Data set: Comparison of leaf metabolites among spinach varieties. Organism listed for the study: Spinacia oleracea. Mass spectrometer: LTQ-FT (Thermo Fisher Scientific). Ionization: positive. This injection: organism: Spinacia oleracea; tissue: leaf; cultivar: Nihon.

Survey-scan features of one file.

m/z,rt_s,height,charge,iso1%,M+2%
758.570,2618,1.2e4,-,-,-
780.585,2618,1.1e4,-,-,-
380.787,2618,9.8e3,-,-,-
810.434,2618,7.3e3,-,-,-
761.558,2620,4.8e4,1,23,-
699.596,2620,1.6e4,-,-,-
786.566,2620,1.6e4,-,-,-
643.588,2622,4.2e4,-,-,-
142.097,2622,2.0e4,-,-,-
477.311,2622,1.7e4,-,-,-
1072.872,2622,1.5e4,-,-,-
378.042,2622,1.0e4,-,-,-
957.010,2622,9.3e3,-,-,-
306.747,2622,8.8e3,-,-,-
776.571,2622,5.5e3,-,-,-
853.142,2624,2.7e4,-,-,-
1286.169,2624,1.9e4,1,81,-
948.575,2624,1.4e4,-,-,-
610.211,2624,8.8e3,-,-,-
380.787,2624,6.5e3,-,-,-
780.520,2626,3.4e4,1,57,-
781.543,2626,2.0e4,-,-,-
1495.691,2626,1.9e4,-,-,-
1278.706,2626,1.7e4,2,133,-
394.320,2626,1.2e4,-,-,-
786.633,2626,8.0e3,-,-,-
1133.742,2628,1.8e4,-,-,-
477.294,2628,1.1e4,-,-,-
306.745,2630,1.0e4,-,-,-
468.797,2630,9.9e3,-,-,-
781.576,2630,9.8e3,-,-,-
666.604,2632,2.2e4,-,-,-
188.019,2632,1.3e4,-,-,-
787.569,2632,9.7e3,-,-,-
780.539,2634,3.4e4,-,-,-
380.294,2634,2.4e4,2,50,-
522.356,2636,5.1e4,1,30,-
142.097,2636,2.4e4,-,-,-
780.571,2636,2.1e4,-,-,-
852.807,2636,1.7e4,-,-,-
761.529,2636,6.2e3,-,-,-
610.305,2636,4.9e3,-,-,-
780.491,2638,6.9e3,-,-,-
378.027,2640,1.6e4,-,-,-
1279.710,2642,1.3e4,-,-,-
1123.716,2642,6.6e3,-,-,-
379.038,2643,4.1e4,-,-,-
390.269,2643,7.0e3,-,-,-
188.021,2643,5.6e3,-,-,-
376.031,2645,2.0e4,1,23,-
480.784,2645,9.4e3,-,-,-
782.560,2647,3.4e4,-,-,-
957.041,2647,8.7e3,-,-,-
608.268,2647,5.9e3,-,-,-
143.118,2647,5.9e3,-,-,-
380.300,2649,8.4e3,-,-,-
949.578,2649,8.0e3,-,-,-
730.570,2649,6.0e3,-,-,-
380.294,2653,1.9e4,-,-,-
787.568,2655,9.5e3,-,-,-
380.301,2655,8.9e3,-,-,-
955.595,2657,1.2e4,-,-,-
811.382,2657,9.8e3,-,-,-
540.600,2657,8.2e3,-,-,-
376.042,2659,2.5e4,-,-,-
940.599,2659,7.0e3,-,-,-
730.512,2659,6.5e3,-,-,-
236.184,2661,3.6e4,-,-,-
781.542,2661,1.4e4,-,-,-
732.544,2665,1.1e4,-,-,-
394.326,2667,1.0e4,-,-,-
1123.617,2669,7.8e3,-,-,-
782.545,2669,5.6e3,-,-,-
143.118,2672,8.6e3,-,-,-
188.019,2672,8.4e3,-,-,-
644.591,2674,1.1e4,-,-,-
189.017,2674,4.3e3,-,-,-
376.066,2674,3.8e3,-,-,-
236.184,2676,4.2e4,-,-,-
811.402,2678,1.0e4,-,-,-
781.574,2678,1.0e4,-,-,-
811.381,2678,7.6e3,-,-,-
937.635,2680,3.7e3,-,-,-
551.351,2682,1.0e4,-,-,-
188.019,2682,8.9e3,-,-,-
378.030,2686,1.9e4,-,-,-
810.936,2686,5.6e3,-,-,-
775.567,2688,5.6e3,-,-,-
776.521,2688,5.2e3,-,-,-
390.268,2690,5.6e3,-,-,-
394.312,2692,8.2e3,-,-,-
553.261,2692,8.1e3,-,-,-
304.641,2693,9.3e3,-,-,-
377.041,2695,4.9e4,-,-,-
143.118,2695,1.0e4,-,-,-
666.603,2695,7.9e3,-,-,-
379.038,2697,3.4e4,-,-,-
522.355,2697,3.2e4,1,37,-
775.521,2697,1.1e4,-,-,-
800.582,2697,7.9e3,-,-,-
610.268,2697,7.3e3,-,-,-
394.324,2697,6.2e3,-,-,-
142.097,2699,1.7e4,-,-,-
540.599,2701,7.1e3,-,-,-
670.429,2703,1.3e4,-,-,-
608.268,2703,9.1e3,-,-,-
236.184,2705,4.1e4,-,-,-
609.263,2705,2.2e4,-,-,-
235.182,2705,2.0e4,-,-,-
810.378,2705,1.7e4,-,-,-
636.423,2705,1.4e4,-,-,-
188.019,2705,1.0e4,-,-,-
540.621,2707,7.6e3,-,-,-
1118.663,2707,5.0e3,-,-,-
1279.206,2709,9.2e3,-,-,-
954.640,2709,7.8e3,-,-,-
761.617,2712,6.0e3,-,-,-
142.097,2714,1.5e4,-,-,-
615.404,2714,3.9e3,-,-,-
541.272,2716,6.4e3,-,-,-
570.325,2718,9.9e3,-,-,-
553.596,2718,8.7e3,-,-,-
541.615,2718,7.6e3,-,-,-
742.538,2718,7.2e3,-,-,-
394.326,2720,1.2e4,-,-,-
810.934,2720,8.3e3,-,-,-
189.018,2720,5.5e3,-,-,-
235.166,2720,3.7e3,-,-,-
266.232,2722,1.8e4,-,-,-
763.595,2722,7.5e3,-,-,-
236.184,2724,4.3e4,-,-,-
601.435,2726,1.9e4,1,49,-
280.248,2726,1.1e4,-,-,-
390.279,2726,9.4e3,-,-,-
660.423,2727,2.0e4,-,-,-
618.423,2727,8.4e3,-,-,-
782.574,2727,6.5e3,-,-,-
810.399,2729,1.4e4,-,-,-
781.574,2729,6.9e3,-,-,-
609.263,2733,2.1e4,-,-,-
188.019,2733,9.6e3,-,-,-
1124.619,2733,5.6e3,-,-,-
1111.125,2733,4.7e3,-,-,-
236.184,2735,3.9e4,-,-,-
601.409,2735,1.7e4,1,50,-
469.353,2737,3.2e4,-,-,-
603.432,2737,2.4e4,-,-,-
266.232,2737,2.1e4,-,-,-
811.381,2737,5.6e3,-,-,-
583.414,2739,2.9e4,-,-,-
300.713,2739,7.9e3,-,-,-
761.618,2739,5.9e3,-,-,-
610.268,2739,5.4e3,-,-,-
810.433,2740,1.1e4,-,-,-
327.271,2740,8.6e3,-,-,-
470.357,2742,1.4e4,-,-,-
644.590,2742,5.4e3,-,-,-
266.232,2744,2.1e4,-,-,-
650.439,2744,1.1e4,-,-,-
249.206,2744,7.0e3,-,-,-
380.796,2744,5.5e3,-,-,-
235.182,2746,1.7e4,-,-,-
553.261,2746,1.2e4,-,-,-
540.935,2746,6.7e3,-,-,-
142.097,2748,1.2e4,-,-,-
380.041,2748,4.5e3,-,-,-
378.046,2750,5.0e3,-,-,-
143.118,2751,8.2e3,-,-,-
1495.688,2753,1.5e4,-,-,-
1123.612,2753,9.8e3,-,-,-
811.381,2753,8.1e3,-,-,-
540.956,2753,4.6e3,-,-,-
570.826,2755,7.9e3,-,-,-
740.521,2755,6.3e3,-,-,-
553.595,2757,1.0e4,-,-,-
551.351,2757,1.0e4,-,-,-
666.603,2757,6.5e3,-,-,-
541.281,2759,2.9e4,-,-,-
394.320,2759,1.2e4,-,-,-
787.588,2759,4.3e3,-,-,-
742.536,2761,5.6e3,-,-,-
955.570,2761,5.1e3,-,-,-
730.510,2761,4.7e3,-,-,-
810.399,2764,1.4e4,-,-,-
249.206,2764,9.9e3,-,-,-
540.600,2764,9.9e3,-,-,-
541.615,2764,8.6e3,-,-,-
266.232,2766,2.2e4,-,-,-
761.572,2766,1.2e4,-,-,-
551.853,2766,9.4e3,-,-,-
188.019,2766,7.0e3,-,-,-
142.097,2768,1.2e4,-,-,-
676.418,2770,1.5e4,-,-,-
800.580,2770,1.2e4,-,-,-
540.620,2770,7.4e3,-,-,-
1254.530,2770,6.0e3,-,-,-
380.023,2772,8.2e3,-,-,-
189.018,2772,4.4e3,-,-,-
565.404,2773,3.0e4,1,38,-
235.182,2773,1.8e4,-,-,-
811.404,2773,1.5e4,-,-,-
376.042,2777,2.1e4,-,-,-
380.298,2781,5.6e3,-,-,-
304.637,2781,4.5e3,-,-,-
811.437,2781,4.4e3,-,-,-
380.028,2783,9.4e3,-,-,-
188.019,2783,8.4e3,-,-,-
761.618,2783,5.8e3,-,-,-
379.038,2785,3.5e4,-,-,-
142.098,2785,6.9e3,-,-,-
570.826,2785,6.1e3,-,-,-
266.232,2786,1.8e4,-,-,-
605.249,2786,8.8e3,-,-,-
612.289,2786,6.1e3,-,-,-
1124.618,2790,6.6e3,-,-,-
304.645,2790,5.7e3,-,-,-
1071.567,2792,1.2e4,3,182,-
143.118,2792,7.9e3,-,-,-
375.958,2792,5.9e3,-,-,-
570.325,2794,9.7e3,-,-,-
610.268,2794,5.9e3,-,-,-
810.449,2795,4.8e3,-,-,-
817.514,2797,7.4e3,-,-,-
189.018,2797,5.1e3,-,-,-
540.621,2799,7.4e3,-,-,-
377.037,2801,5.2e3,-,-,-
599.409,2803,1.9e4,-,-,-
810.399,2803,1.7e4,-,-,-
761.605,2803,6.5e3,-,-,-
1123.712,2803,5.8e3,-,-,-
300.708,2803,5.1e3,-,-,-
236.184,2805,3.8e4,-,-,-
1106.670,2805,1.1e4,-,-,-
1065.635,2805,7.3e3,-,-,-
601.443,2805,7.1e3,-,-,-
601.435,2807,2.4e4,1,43,-
646.380,2807,1.2e4,-,-,-
300.713,2807,1.2e4,-,-,-
1111.627,2807,8.3e3,-,-,-
583.414,2808,2.3e4,-,-,-
142.097,2808,1.2e4,-,-,-
660.395,2808,1.2e4,-,-,-
345.282,2808,6.4e3,-,-,-
612.289,2808,5.2e3,-,-,-
782.573,2810,5.5e3,-,-,-
380.301,2810,3.9e3,-,-,-
327.271,2814,1.2e4,-,-,-
636.433,2816,1.1e4,-,-,-
770.461,2819,1.0e4,-,-,-
810.433,2819,8.9e3,-,-,-
811.381,2819,5.7e3,-,-,-
570.826,2821,1.0e4,-,-,-
380.294,2821,8.7e3,-,-,-
541.615,2821,8.6e3,-,-,-
142.097,2821,7.7e3,-,-,-
780.538,2821,5.9e3,-,-,-
1065.637,2823,6.0e3,-,-,-
1495.683,2825,1.1e4,-,-,-
304.644,2827,5.1e3,-,-,-
1101.637,2827,3.6e3,-,-,-
249.206,2829,8.8e3,-,-,-
188.019,2829,7.1e3,-,-,-
1123.713,2831,5.5e3,-,-,-
379.038,2832,3.5e4,-,-,-
142.097,2832,8.8e3,-,-,-
834.539,2832,5.2e3,-,-,-
266.232,2834,1.5e4,-,-,-
188.019,2834,8.9e3,-,-,-
810.400,2836,2.0e4,-,-,-
1141.657,2836,1.0e4,-,-,-
678.478,2836,6.9e3,-,-,-
279.159,2838,1.6e4,-,-,-
786.585,2838,1.1e4,-,-,-
377.041,2840,4.7e4,-,-,-
1139.652,2840,3.1e4,-,-,-
605.249,2840,1.2e4,-,-,-
1253.530,2840,6.1e3,-,-,-
540.599,2842,7.7e3,-,-,-
740.523,2842,6.4e3,-,-,-
1140.655,2848,2.3e4,-,-,-
541.615,2848,1.0e4,-,-,-
377.034,2848,4.2e3,-,-,-
553.596,2850,7.8e3,-,-,-
1214.780,2850,6.4e3,-,-,-
377.041,2851,4.5e4,-,-,-
698.448,2851,9.6e3,-,-,-
249.181,2851,9.0e3,-,-,-
189.018,2851,6.4e3,-,-,-
731.541,2853,6.3e3,-,-,-
658.408,2855,1.6e4,-,-,-
811.920,2855,1.2e4,-,-,-
235.165,2855,9.2e3,-,-,-
379.038,2857,4.2e4,-,-,-
635.431,2857,2.3e4,1,50,-
810.936,2857,6.4e3,-,-,-
394.339,2859,8.8e3,-,-,-
304.641,2861,1.1e4,-,-,-
1124.617,2861,7.0e3,-,-,-
380.287,2861,6.2e3,-,-,-
1118.654,2861,5.2e3,-,-,-
767.482,2863,2.6e4,-,-,-
765.520,2863,1.5e4,-,-,-
188.019,2863,9.9e3,-,-,-
327.271,2863,9.6e3,-,-,-
143.118,2863,7.1e3,-,-,-
393.229,2865,4.6e4,2,55,-
1184.168,2865,2.3e4,1,39,-
380.294,2865,1.2e4,-,-,-
142.097,2865,1.1e4,-,-,-
780.540,2865,8.8e3,-,-,-
610.304,2865,5.0e3,-,-,-
617.420,2867,3.7e4,-,-,-
760.615,2867,1.4e4,-,-,-
787.622,2867,1.3e4,-,-,-
787.591,2869,2.1e4,-,-,-
565.405,2869,1.8e4,-,-,-
310.310,2869,1.5e4,-,-,-
645.585,2869,1.4e4,-,-,-
1101.639,2869,5.8e3,-,-,-
1184.669,2871,1.7e4,-,-,-
800.581,2871,1.3e4,-,-,-
380.284,2871,9.8e3,-,-,-
760.601,2872,2.7e4,-,-,-
605.250,2872,1.8e4,-,-,-
599.410,2872,1.5e4,-,-,-
373.753,2872,1.5e4,-,-,-
767.541,2872,1.4e4,-,-,-
1073.877,2872,1.1e4,-,-,-
376.031,2874,2.5e4,-,-,-
1140.230,2874,2.2e4,2,88,-
700.599,2874,1.6e4,-,-,-
394.330,2874,1.1e4,-,-,-
643.610,2874,8.5e3,-,-,-
769.453,2874,7.5e3,-,-,-
292.722,2874,7.2e3,-,-,-
1219.786,2874,6.9e3,-,-,-
747.447,2876,1.5e4,-,-,-
765.566,2876,8.3e3,-,-,-
761.618,2876,7.2e3,-,-,-
1357.788,2878,2.9e4,-,-,-
602.439,2878,1.9e4,-,-,-
1495.679,2878,1.4e4,-,-,-
373.759,2878,1.0e4,-,-,-
585.416,2878,9.9e3,-,-,-
666.582,2878,7.4e3,-,-,-
730.498,2879,2.4e4,-,-,-
300.714,2879,1.9e4,-,-,-
380.294,2879,1.4e4,-,-,-
787.638,2879,7.1e3,-,-,-
627.482,2881,4.8e4,-,-,-
766.479,2881,3.6e4,2,120,-
307.227,2881,2.2e4,-,-,-
645.594,2881,1.4e4,-,-,-
292.731,2881,1.2e4,-,-,-
749.529,2881,9.5e3,-,-,-
766.498,2881,8.4e3,-,-,-
748.450,2881,6.9e3,-,-,-
626.460,2881,6.8e3,-,-,-
586.473,2883,1.3e4,-,-,-
300.709,2883,9.3e3,-,-,-
764.471,2883,9.3e3,-,-,-
1358.791,2883,9.2e3,-,-,-
779.516,2883,7.7e3,-,-,-
300.717,2883,6.0e3,-,-,-
601.435,2885,4.0e4,-,-,-
729.495,2885,3.6e4,-,-,-
748.480,2885,2.5e4,-,-,-
864.585,2885,2.4e4,-,-,-
1496.012,2885,2.0e4,-,-,-
373.754,2885,1.9e4,-,-,-
335.258,2885,1.8e4,-,-,-
778.580,2885,6.2e3,-,-,-
770.491,2886,3.8e4,-,-,-
1122.537,2886,2.4e4,-,-,-
909.560,2886,2.2e4,-,-,-
748.537,2886,1.4e4,-,-,-
382.029,2886,1.3e4,-,-,-
249.206,2886,1.1e4,-,-,-
760.526,2886,9.4e3,-,-,-
603.463,2886,8.9e3,-,-,-
567.424,2886,5.5e3,-,-,-
376.044,2888,3.5e4,-,-,-
378.029,2888,2.4e4,-,-,-
292.723,2888,1.4e4,-,-,-
628.485,2888,1.3e4,-,-,-
585.416,2888,1.2e4,-,-,-
585.479,2890,1.0e4,-,-,-
817.559,2891,3.9e4,1,37,-
1494.005,2891,3.7e4,1,109,-
806.543,2891,2.5e4,1,49,-
765.502,2891,2.1e4,-,-,-
910.562,2891,1.4e4,-,-,-
1372.076,2891,1.3e4,1,117,-
1139.729,2891,1.3e4,-,-,-
786.635,2891,1.3e4,-,-,-
382.267,2891,1.1e4,-,-,-
1355.833,2891,1.1e4,-,-,-
779.568,2891,7.5e3,-,-,-
831.575,2893,3.2e4,1,50,-
747.534,2893,2.8e4,-,-,-
